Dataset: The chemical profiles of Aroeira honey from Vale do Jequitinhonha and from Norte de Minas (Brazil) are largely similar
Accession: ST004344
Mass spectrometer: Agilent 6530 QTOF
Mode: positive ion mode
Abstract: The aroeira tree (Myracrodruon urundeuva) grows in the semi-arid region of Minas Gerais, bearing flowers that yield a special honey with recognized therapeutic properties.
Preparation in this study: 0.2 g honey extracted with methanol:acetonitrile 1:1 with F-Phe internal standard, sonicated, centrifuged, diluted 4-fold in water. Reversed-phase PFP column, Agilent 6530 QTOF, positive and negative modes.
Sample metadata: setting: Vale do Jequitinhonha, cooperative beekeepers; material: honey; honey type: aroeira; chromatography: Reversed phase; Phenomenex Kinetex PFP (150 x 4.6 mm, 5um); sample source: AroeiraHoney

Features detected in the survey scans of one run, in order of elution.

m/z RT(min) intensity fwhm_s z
144.068 3.37 1.2e3 2 -
522.218 3.37 1.2e3 6 -
295.102 3.37 1.1e3 4 -
116.107 3.37 1.1e3 6 -
449.128 3.37 9.9e2 4 -
158.118 3.38 4.2e3 2 -
256.154 3.38 3.6e3 4 -
296.075 3.38 3.3e3 3 -
122.097 3.38 3.2e3 3 -
114.056 3.38 3.0e3 4 -
358.149 3.38 3.0e3 4 -
121.029 3.38 2.9e3 7 -
476.139 3.38 2.8e3 3 -
192.066 3.38 2.7e3 3 -
392.192 3.38 2.7e3 2 -
142.050 3.38 2.6e3 3 -
330.154 3.38 2.4e3 3 -
154.050 3.38 2.2e3 3 -
344.131 3.38 2.2e3 4 -
109.944 3.38 2.2e3 4 -
348.098 3.38 2.0e3 4 -
374.146 3.38 2.0e3 4 -
599.179 3.38 2.0e3 2 -
354.173 3.38 1.9e3 2 -
276.093 3.38 1.7e3 4 -
210.076 3.38 1.6e3 8 -
304.101 3.38 1.6e3 5 -
421.131 3.38 1.5e3 2 -
507.124 3.38 1.3e3 2 -
168.065 3.38 1.3e3 3 -
258.133 3.38 1.3e3 9 -
123.044 3.38 1.3e3 5 -
126.056 3.38 1.3e3 3 -
344.167 3.38 1.2e3 2 -
333.170 3.38 1.1e3 3 -
142.088 3.38 1.0e3 7 -
113.060 3.38 1.0e3 6 -
214.106 3.38 9.9e2 4 -
263.077 3.38 9.9e2 4 -
361.109 3.39 3.7e3 5 -
339.127 3.39 3.3e3 4 -
312.125 3.39 3.0e3 4 -
158.153 3.39 2.4e3 3 -
315.156 3.39 1.9e3 6 -
286.092 3.39 1.9e3 5 -
297.241 3.39 1.8e3 8 -
166.085 3.39 1.2e3 2 -
351.177 3.39 1.1e3 4 -
231.085 3.39 2.5e3 5 -
186.971 3.39 1.5e3 11 -
255.267 3.39 1.2e3 5 -
102.128 3.39 1.1e3 9 -
247.079 3.39 1.1e3 4 -
345.059 3.40 2.9e3 4 -
219.048 3.41 2.3e3 15 -
169.036 3.41 1.4e3 3 -
110.009 3.41 1.2e3 4 -
104.010 3.42 1.3e3 13 -
156.960 3.42 1.1e3 10 -
141.002 3.42 1.1e3 6 -
419.314 3.42 1.0e3 11 -
392.288 3.42 9.9e2 9 -
273.184 3.44 1.4e3 20 -
134.060 3.44 1.4e3 5 -
144.981 3.44 1.3e3 6 -
250.088 3.44 1.1e3 4 -
122.054 3.44 1.0e3 18 -
176.083 3.44 1.4e3 6 -
125.024 3.44 1.2e3 5 -
441.302 3.44 1.0e3 7 -
146.081 3.45 1.4e3 17 -
381.092 3.45 1.0e3 11 -
114.092 3.46 1.9e3 6 -
414.270 3.47 2.8e3 58 -
173.140 3.47 1.9e3 5 -
234.148 3.47 1.4e3 25 -
244.942 3.48 2.1e3 25 -
254.995 3.48 1.8e3 15 -
142.947 3.48 1.1e3 5 -
140.960 3.49 1.6e3 14 -
116.929 3.51 1.0e3 7 -
109.944 3.52 2.7e3 4 -
441.298 3.52 1.3e3 56 -
106.971 3.52 1.0e3 10 -
122.097 3.53 3.0e3 3 -
297.240 3.53 1.9e3 17 -
125.928 3.53 1.5e3 3 -
133.927 3.53 1.4e3 15 -
270.967 3.53 1.3e3 11 -
126.950 3.53 1.3e3 14 -
137.134 3.53 1.1e3 2 -
393.297 3.54 3.3e3 39 -
303.148 3.54 1.3e3 5 -
109.101 3.54 1.1e3 22 -
312.143 3.54 1.0e3 6 -
232.132 3.55 2.5e3 9 -
149.059 3.55 1.8e3 8 -
219.018 3.55 1.2e3 4 -
142.906 3.56 1.4e3 7 -
241.028 3.56 1.1e3 20 -
